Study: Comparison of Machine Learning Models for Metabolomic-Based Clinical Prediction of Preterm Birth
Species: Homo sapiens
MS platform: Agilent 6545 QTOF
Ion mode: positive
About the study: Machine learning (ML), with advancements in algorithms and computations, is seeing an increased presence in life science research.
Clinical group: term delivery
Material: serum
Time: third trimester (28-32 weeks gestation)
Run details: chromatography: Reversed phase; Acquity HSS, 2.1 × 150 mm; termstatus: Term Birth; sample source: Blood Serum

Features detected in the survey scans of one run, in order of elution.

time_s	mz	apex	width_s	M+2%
828	75.945	3.4e2	5	-
829	90.976	3.8e2	17	-
829	495.567	3.3e2	15	-
829	464.892	2.8e2	4	-
830	147.951	3.5e2	4	-
831	366.138	2.7e2	5	-
831	323.883	3.1e2	6	-
832	466.533	2.9e2	3	-
833	495.567	4.5e2	53	-
833	160.948	2.7e2	2	-
833	102.955	3.5e2	4	-
833	70.991	2.8e2	2	-
833	379.915	2.7e2	4	-
834	157.084	3.3e2	9	-
835	466.533	3.1e2	3	-
835	311.929	2.7e2	3	-
836	75.945	3.5e2	3	-
838	160.948	2.8e2	3	-
838	57.934	2.4e2	4	-
838	125.972	3.5e2	11	-
839	633.147	5.3e2	4	-
839	634.149	3.8e2	2	-
839	238.906	3.0e2	10	-
841	90.976	4.1e2	16	-
842	311.928	2.8e2	3	-
843	447.902	3.5e2	5	-
843	102.954	2.8e2	4	-
844	147.951	3.3e2	5	-
844	708.510	3.2e2	5	-
844	461.271	3.5e2	8	-
844	118.086	3.4e2	4	-
844	274.272	2.6e2	2	-
844	450.211	3.8e2	3	-
845	382.223	7.4e2	4	-
845	427.244	3.8e2	3	-
845	64.016	3.3e2	8	-
845	343.193	2.8e2	2	-
845	341.197	5.7e2	4	-
846	379.915	3.5e2	9	-
847	388.210	5.6e2	16	-
849	100.112	3.0e2	4	-
851	418.327	4.2e2	5	-
851	70.991	3.5e2	3	-
852	441.404	4.2e2	6	-
852	379.915	2.9e2	3	-
853	396.344	3.9e2	3	-
853	102.954	3.2e2	4	-
854	74.938	2.8e2	5	-
856	86.941	3.3e2	4	-
857	269.208	3.6e2	26	-
858	75.945	4.2e2	26	-
859	90.976	4.4e2	14	-
859	157.084	2.7e2	6	-
860	70.991	3.2e2	9	-
861	306.894	5.1e2	62	-
861	102.953	4.0e2	2	-
862	523.599	8.6e2	64	-
862	86.941	2.6e2	2	-
864	298.345	3.6e2	47	-
864	413.265	6.3e2	5	-
864	436.341	4.5e2	3	-
865	238.906	2.8e2	3	-
867	122.096	6.0e2	105	-
867	416.371	3.0e2	2	-
868	393.296	9.4e2	5	-
870	298.345	3.1e2	1	-
872	64.016	3.8e2	4	-
873	144.962	2.2e2	2	-
873	585.268	7.8e2	6	-
874	101.070	3.0e2	12	-
876	100.112	3.7e2	31	-
878	461.271	2.6e2	3	-
880	145.984	3.6e2	8	-
881	247.877	4.1e2	12	-
881	294.937	2.7e2	4	-
882	118.086	4.6e2	10	-
882	115.942	4.4e2	9	-
882	146.955	4.1e2	10	-
882	288.903	3.4e2	8	-
883	102.954	6.1e2	14	-
883	144.962	4.7e2	16	-
884	494.810	5.5e2	12	-
884	74.938	4.6e2	17	-
884	205.968	6.8e2	13	-
884	147.952	6.2e2	18	-
884	165.991	5.7e2	7	-
885	116.971	6.1e2	14	-
885	241.889	3.1e2	7	-
885	57.934	9.0e2	13	-
885	86.941	6.2e2	13	-
885	204.972	4.9e2	12	-
885	79.997	4.0e2	8	-
885	125.972	6.9e2	15	-
885	93.503	4.1e2	7	-
885	99.512	3.9e2	7	-
885	59.930	3.9e2	11	-
885	190.977	3.8e2	7	-
886	70.495	6.4e2	7	-
886	453.783	4.7e2	12	-
886	83.996	4.1e2	6	-
886	77.940	2.8e2	7	-
886	113.947	8.5e2	16	-
886	71.492	6.9e2	7	-
886	97.953	4.6e2	7	-
886	215.889	3.9e2	11	-
887	75.945	7.6e2	14	-
887	252.972	6.4e2	24	-
887	246.880	5.9e2	16	-
887	112.018	6.6e2	9	-
887	302.896	3.5e2	9	-
887	71.990	7.7e2	8	-
887	163.075	4.0e2	8	-
888	202.978	6.9e2	12	-
889	296.293	4.3e2	12	-
889	432.236	3.1e2	4	-
891	281.247	3.8e2	4	-
894	415.210	4.0e2	12	-
894	876.799	4.0e2	10	-
895	653.426	3.4e2	11	-
896	423.250	4.1e2	21	-
898	141.958	3.7e2	6	-
901	395.219	4.8e2	18	-
901	380.208	5.4e2	15	-
903	441.296	8.1e2	1	-
903	881.754	6.2e2	2	-
903	118.122	4.1e2	4	-
903	430.912	3.5e2	17	-
904	226.951	6.3e2	1	-
904	294.937	4.5e2	46	-
908	925.013	3.2e2	2	-
909	967.063	2.7e2	6	-
923	118.122	4.4e2	18	-
930	430.911	2.9e2	6	-
931	118.122	3.5e2	6	-
935	338.341	2.8e2	2	-
935	967.063	3.1e2	12	-
942	430.912	3.3e2	7	-
948	338.340	3.1e2	2	-
951	430.912	3.3e2	14	-
952	143.033	3.3e2	16	-
954	967.063	2.4e2	1	-
957	967.063	2.5e2	2	-
959	294.937	3.4e2	8	-
962	430.912	2.9e2	2	-
969	294.937	2.5e2	3	-
973	430.912	3.1e2	10	-
974	294.937	3.6e2	10	-
978	430.913	2.7e2	2	-
979	967.062	2.8e2	9	-
981	430.911	2.7e2	3	-
983	925.014	3.7e2	102	-
989	143.033	4.0e2	52	-
991	59.060	2.7e2	4	-
999	294.937	3.6e2	8	-
1005	967.064	2.8e2	5	-
1005	430.911	3.1e2	5	-
1010	430.913	3.0e2	3	-
1017	430.912	3.6e2	5	-
1018	294.937	3.1e2	8	-
1023	967.064	2.9e2	4	-
1024	143.033	3.0e2	4	-
1026	338.339	2.8e2	2	-
1027	118.122	4.3e2	101	-
1031	294.937	3.0e2	9	-
1040	430.912	2.9e2	10	-
1041	294.937	3.2e2	6	-
1044	143.033	4.0e2	4	-
1049	143.033	3.3e2	2	-
1050	294.937	3.8e2	7	-
1055	294.937	3.1e2	5	-
1062	294.937	3.2e2	8	-
1064	430.912	3.1e2	6	-
1071	143.033	4.0e2	66	-
1073	967.063	2.8e2	5	-
1078	925.014	3.3e2	90	-
1078	967.064	2.4e2	3	-
1085	294.937	3.0e2	9	-
1087	967.063	2.6e2	6	-
1099	118.122	4.0e2	77	-
1101	430.912	3.2e2	10	-
1106	294.937	3.3e2	3	-
1109	294.937	2.6e2	2	-
1110	338.340	2.5e2	3	-
1110	430.911	3.0e2	6	-
1115	430.911	3.0e2	5	-
1117	294.937	2.7e2	2	-
1121	294.938	3.2e2	7	-
